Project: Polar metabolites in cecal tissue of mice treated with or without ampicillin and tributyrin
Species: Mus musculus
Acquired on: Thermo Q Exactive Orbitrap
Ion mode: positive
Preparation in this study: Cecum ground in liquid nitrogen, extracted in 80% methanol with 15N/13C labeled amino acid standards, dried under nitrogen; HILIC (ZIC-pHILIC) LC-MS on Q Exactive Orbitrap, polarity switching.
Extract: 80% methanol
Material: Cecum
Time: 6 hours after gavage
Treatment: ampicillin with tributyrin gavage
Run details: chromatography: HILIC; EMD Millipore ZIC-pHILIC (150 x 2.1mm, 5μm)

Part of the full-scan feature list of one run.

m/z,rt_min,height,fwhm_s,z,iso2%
219.027,12.74,7.2e4,14,-,-
216.067,12.74,5.5e4,19,-,-
538.175,12.75,3.1e5,14,1,5
554.149,12.75,1.8e5,14,1,9
100.076,12.77,3.9e5,21,-,-
229.118,12.77,3.8e5,19,-,-
74.060,12.77,1.7e5,85,-,-
203.053,12.77,1.5e5,12,-,-
203.139,12.77,9.1e4,12,-,-
300.129,12.77,7.0e4,19,-,-
159.076,12.77,6.4e4,12,-,-
278.212,12.77,5.7e4,29,-,-
274.188,12.77,5.3e4,12,-,-
244.129,12.81,4.3e5,12,1,-
105.068,12.81,5.8e4,8,-,-
203.103,12.84,1.6e5,12,-,-
247.140,12.84,1.5e5,13,-,-
218.102,12.84,1.1e5,13,-,-
138.600,12.84,9.1e4,10,-,-
155.107,12.84,9.1e4,99,-,-
358.106,12.84,6.1e4,6,-,-
444.142,12.85,2.7e5,10,1,-
460.116,12.85,1.4e5,10,1,10
487.280,12.85,8.8e4,11,1,-
124.999,12.87,3.9e5,6,-,-
404.149,12.87,3.2e5,13,-,-
422.159,12.87,3.0e5,13,-,-
113.034,12.87,1.8e5,44,-,-
385.129,12.87,1.5e5,11,-,-
491.180,12.88,6.4e5,9,1,3
507.154,12.88,3.6e5,9,1,11
717.217,12.88,9.6e4,9,1,-
465.208,12.88,7.1e4,13,1,-
723.226,12.88,6.7e4,8,-,-
336.087,12.90,2.5e5,11,-,-
245.114,12.90,2.3e5,9,-,-
701.244,12.91,3.0e5,9,1,-
445.163,12.91,2.6e5,15,-,-
474.164,12.91,1.6e5,15,1,-
533.295,12.91,7.8e4,9,-,-
